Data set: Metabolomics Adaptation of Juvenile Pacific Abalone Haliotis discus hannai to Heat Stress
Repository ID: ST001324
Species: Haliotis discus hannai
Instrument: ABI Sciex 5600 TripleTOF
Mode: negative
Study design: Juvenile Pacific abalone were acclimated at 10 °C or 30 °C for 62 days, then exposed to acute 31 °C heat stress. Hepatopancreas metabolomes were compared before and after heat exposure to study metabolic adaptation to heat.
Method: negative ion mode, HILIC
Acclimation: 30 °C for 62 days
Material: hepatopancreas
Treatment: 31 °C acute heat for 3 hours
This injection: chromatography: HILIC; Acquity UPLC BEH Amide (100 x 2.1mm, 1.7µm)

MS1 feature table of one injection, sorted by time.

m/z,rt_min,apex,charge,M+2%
961.215,5.79,1.2e4,1,-
379.154,5.79,8.3e3,1,-
487.330,5.79,4.4e3,1,34
343.204,5.79,4.1e3,-,-
363.137,5.79,2.5e3,-,-
941.233,5.79,2.3e3,-,-
395.139,5.79,2.1e3,-,-
1005.183,5.79,2.1e3,1,-
334.168,5.79,2.1e3,-,-
502.350,5.79,2.1e3,1,-
114.060,5.79,2.0e3,-,-
191.066,5.79,2.0e3,-,-
398.151,5.79,1.9e3,-,-
297.059,5.79,1.8e3,-,-
662.283,5.79,1.6e3,-,-
589.073,5.79,1.6e3,-,-
270.042,5.80,8.3e3,-,-
157.014,5.80,6.3e3,-,-
243.147,5.80,6.2e3,1,-
778.379,5.80,5.7e3,-,-
844.376,5.80,4.0e3,1,-
422.197,5.80,4.0e3,-,-
594.220,5.80,3.9e3,1,-
467.095,5.80,3.9e3,-,-
258.166,5.80,3.7e3,-,-
356.236,5.80,3.3e3,-,-
483.343,5.80,3.1e3,-,-
500.188,5.80,2.9e3,-,-
233.166,5.80,2.5e3,-,-
604.277,5.80,2.3e3,-,-
655.105,5.80,2.1e3,-,-
507.182,5.80,1.8e3,-,-
242.125,5.80,1.7e3,-,-
404.124,5.81,1.6e4,1,-
401.148,5.81,6.4e3,-,-
225.172,5.81,4.9e3,1,-
285.196,5.81,3.1e3,-,-
327.244,5.81,3.1e3,-,-
161.064,5.81,2.9e3,-,-
503.199,5.81,2.8e3,-,-
506.182,5.81,2.7e3,-,-
456.293,5.81,2.7e3,1,-
369.269,5.81,2.3e3,-,-
273.160,5.81,2.1e3,-,-
530.346,5.81,2.1e3,-,-
516.356,5.81,2.1e3,-,-
470.314,5.81,1.9e3,-,-
653.198,5.81,1.8e3,1,-
668.283,5.81,1.6e3,-,-
518.347,5.81,1.6e3,-,-
460.180,5.81,1.5e3,-,-
867.420,5.82,1.4e4,1,12
446.129,5.82,1.0e4,1,-
224.035,5.82,8.4e3,-,-
389.105,5.82,7.0e3,1,-
737.346,5.82,5.2e3,1,14
495.210,5.82,2.3e3,-,-
657.261,5.82,1.9e3,-,-
245.164,5.82,1.8e3,-,-
181.057,5.82,1.5e3,-,-
391.025,5.84,8.1e3,1,8
152.993,5.84,3.2e3,-,-
445.153,5.84,2.2e3,-,-
741.251,5.85,5.1e3,1,-
673.386,5.85,3.2e3,-,-
655.210,5.86,5.9e3,-,-
721.288,5.86,2.1e3,1,-
127.057,5.87,1.0e4,-,-
94.034,5.87,5.3e3,-,-
167.052,5.87,4.1e3,-,-
128.041,5.87,3.7e3,-,-
517.242,5.87,2.4e3,-,-
268.002,5.87,1.9e3,-,-
129.025,5.87,1.8e3,-,-
475.192,5.87,1.6e3,-,-
313.128,5.89,6.7e3,-,-
971.511,5.89,4.0e3,1,20
303.067,5.89,3.5e3,-,-
240.030,5.89,2.9e3,-,-
230.050,5.89,2.7e3,-,-
227.076,5.89,1.8e3,-,-
357.220,5.90,9.4e3,1,-
593.300,5.90,4.6e3,1,-
528.233,5.90,2.2e3,-,-
799.436,5.90,2.0e3,-,-
867.422,5.91,5.1e3,1,-
1137.524,5.91,2.3e3,1,-
272.100,5.91,2.3e3,-,-
422.199,5.91,2.1e3,-,-
679.304,5.91,2.0e3,1,-
757.249,5.91,1.9e3,-,-
831.467,5.93,1.4e4,1,10
718.357,5.93,1.3e4,1,-
104.040,5.93,9.5e3,-,-
301.145,5.93,3.2e3,-,-
146.053,5.94,1.2e4,1,-
74.028,5.94,3.0e3,-,-
299.151,5.94,2.9e3,-,-
159.085,5.94,2.2e3,-,-
410.151,5.94,2.0e3,1,-
131.052,5.94,2.0e3,-,-
314.113,5.94,1.8e3,-,-
377.078,5.94,1.8e3,1,-
280.123,5.95,3.5e3,-,-
775.382,5.95,1.7e3,-,-
1009.502,5.97,1.3e4,1,15
444.160,5.97,6.5e3,-,-
230.115,5.97,4.4e3,-,-
316.130,5.97,3.3e3,1,-
343.204,5.97,3.0e3,-,-
329.187,5.97,1.7e3,-,-
582.281,5.97,1.5e3,1,-
446.128,5.98,8.6e3,1,-
332.082,5.98,6.7e3,1,-
168.086,5.98,3.7e3,1,-
115.009,5.98,3.4e3,-,-
472.227,5.98,2.5e3,-,-
707.334,5.98,2.2e3,-,-
566.251,5.98,1.5e3,-,-
820.442,5.99,8.7e3,1,13
740.230,5.99,6.3e3,-,-
298.129,5.99,3.8e3,-,-
369.115,6.01,1.8e3,-,-
388.167,6.01,1.7e3,-,-
175.033,6.02,1.6e4,-,-
304.104,6.02,5.7e3,1,-
248.047,6.02,5.5e3,-,-
361.108,6.02,4.8e3,-,-
401.107,6.02,3.0e3,1,-
493.124,6.02,2.0e3,-,-
366.123,6.02,1.7e3,-,-
394.147,6.02,1.7e3,1,-
218.078,6.03,1.3e4,-,-
404.125,6.03,9.5e3,1,-
437.163,6.03,6.6e3,1,-
761.364,6.03,3.8e3,-,-
706.316,6.03,2.4e3,1,16
923.343,6.03,1.7e3,-,-
461.212,6.03,1.6e3,-,-
466.148,6.03,1.4e3,-,-
331.088,6.04,1.2e4,-,-
1009.502,6.04,9.6e3,1,14
737.311,6.04,8.5e3,1,9
561.197,6.04,3.6e3,1,-
272.102,6.04,3.4e3,-,-
462.197,6.04,2.9e3,1,-
321.146,6.04,2.8e3,-,-
453.232,6.04,2.0e3,1,-
346.143,6.06,2.0e3,1,-
335.092,6.06,1.5e3,-,-
273.039,6.07,8.6e3,-,-
393.171,6.07,6.8e3,1,-
116.077,6.07,2.7e3,-,-
289.118,6.07,2.6e3,-,-
387.232,6.07,2.2e3,-,-
767.363,6.07,1.9e3,1,-
839.386,6.07,1.5e3,-,-
230.114,6.08,6.2e3,-,-
154.069,6.10,5.5e3,1,-
467.210,6.10,3.1e3,-,-
256.108,6.11,1.2e4,-,-
173.101,6.11,9.2e3,-,-
78.962,6.11,4.9e3,-,-
197.032,6.11,4.2e3,-,-
428.129,6.11,3.4e3,-,-
238.086,6.11,3.2e3,-,-
183.016,6.11,3.0e3,-,-
226.059,6.11,2.7e3,-,-
153.003,6.11,1.8e3,-,-
832.404,6.12,1.6e4,1,10
231.109,6.12,9.7e3,-,-
515.236,6.12,9.6e3,-,-
654.306,6.12,6.4e3,1,-
418.123,6.12,6.0e3,1,10
274.144,6.12,3.9e3,-,-
208.093,6.12,2.5e3,-,-
1025.427,6.12,2.1e3,1,-
740.234,6.12,2.0e3,-,-
253.063,6.13,1.3e4,-,-
332.108,6.13,5.2e3,-,-
496.204,6.13,4.9e3,1,-
487.202,6.13,4.6e3,-,-
524.164,6.13,3.4e3,-,-
488.187,6.13,2.9e3,1,-
138.977,6.13,2.9e3,-,-
446.174,6.13,2.5e3,1,-
674.243,6.13,2.5e3,1,-
538.250,6.13,2.0e3,1,-
170.053,6.13,1.8e3,-,-
297.096,6.13,1.8e3,-,-
369.120,6.13,1.6e3,-,-
79.961,6.13,1.6e3,-,-
423.184,6.15,4.5e3,1,-
537.195,6.15,4.5e3,-,-
131.041,6.15,3.6e3,-,-
563.286,6.15,1.9e3,1,-
516.231,6.16,3.1e3,1,-
439.217,6.16,2.4e3,1,-
706.317,6.17,4.9e3,1,-
769.250,6.17,1.6e3,-,-
